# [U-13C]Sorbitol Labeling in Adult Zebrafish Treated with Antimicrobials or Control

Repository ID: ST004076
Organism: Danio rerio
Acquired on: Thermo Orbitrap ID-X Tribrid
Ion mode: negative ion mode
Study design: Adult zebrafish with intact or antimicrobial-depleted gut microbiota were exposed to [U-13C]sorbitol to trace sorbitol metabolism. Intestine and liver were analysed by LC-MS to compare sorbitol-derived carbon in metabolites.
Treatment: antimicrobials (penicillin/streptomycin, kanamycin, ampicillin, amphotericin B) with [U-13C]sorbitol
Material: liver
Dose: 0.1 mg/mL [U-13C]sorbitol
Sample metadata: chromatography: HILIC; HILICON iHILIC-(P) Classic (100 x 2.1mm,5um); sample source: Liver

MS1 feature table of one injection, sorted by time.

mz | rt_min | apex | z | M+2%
411.276 | 1.30 | 4.5e3 | - | -
403.306 | 1.30 | 3.9e3 | - | -
398.031 | 1.30 | 3.9e3 | - | -
143.071 | 1.30 | 3.7e3 | - | -
373.296 | 1.30 | 3.5e3 | - | -
315.218 | 1.30 | 2.6e3 | - | -
225.149 | 1.31 | 1.5e4 | - | -
251.201 | 1.31 | 1.3e4 | - | -
330.174 | 1.31 | 1.0e4 | - | -
145.050 | 1.31 | 8.0e3 | - | -
329.233 | 1.31 | 8.0e3 | - | -
249.152 | 1.31 | 6.6e3 | - | -
293.211 | 1.31 | 5.0e3 | - | -
352.159 | 1.31 | 4.8e3 | - | -
361.259 | 1.31 | 4.5e3 | - | -
319.227 | 1.31 | 4.5e3 | - | -
271.191 | 1.31 | 4.5e3 | - | -
124.040 | 1.31 | 4.1e3 | - | -
378.174 | 1.31 | 3.6e3 | - | -
343.213 | 1.31 | 3.5e3 | - | -
211.134 | 1.32 | 3.0e4 | 1 | -
285.207 | 1.32 | 1.8e4 | - | -
205.159 | 1.32 | 1.6e4 | - | -
354.174 | 1.32 | 1.3e4 | - | -
223.133 | 1.32 | 1.1e4 | - | -
247.170 | 1.32 | 9.5e3 | - | -
317.212 | 1.32 | 7.4e3 | - | -
291.160 | 1.32 | 6.3e3 | - | -
450.232 | 1.32 | 6.2e3 | 1 | -
283.228 | 1.32 | 3.0e3 | - | -
296.231 | 1.32 | 2.8e3 | - | -
328.159 | 1.33 | 2.7e4 | 1 | -
890.591 | 1.33 | 2.4e4 | 1 | -
384.185 | 1.33 | 1.4e4 | 1 | -
888.575 | 1.33 | 1.4e4 | 1 | -
892.606 | 1.33 | 1.3e4 | 1 | -
850.596 | 1.33 | 8.5e3 | - | -
225.186 | 1.33 | 6.9e3 | - | -
255.123 | 1.33 | 6.1e3 | - | -
299.259 | 1.33 | 5.1e3 | - | -
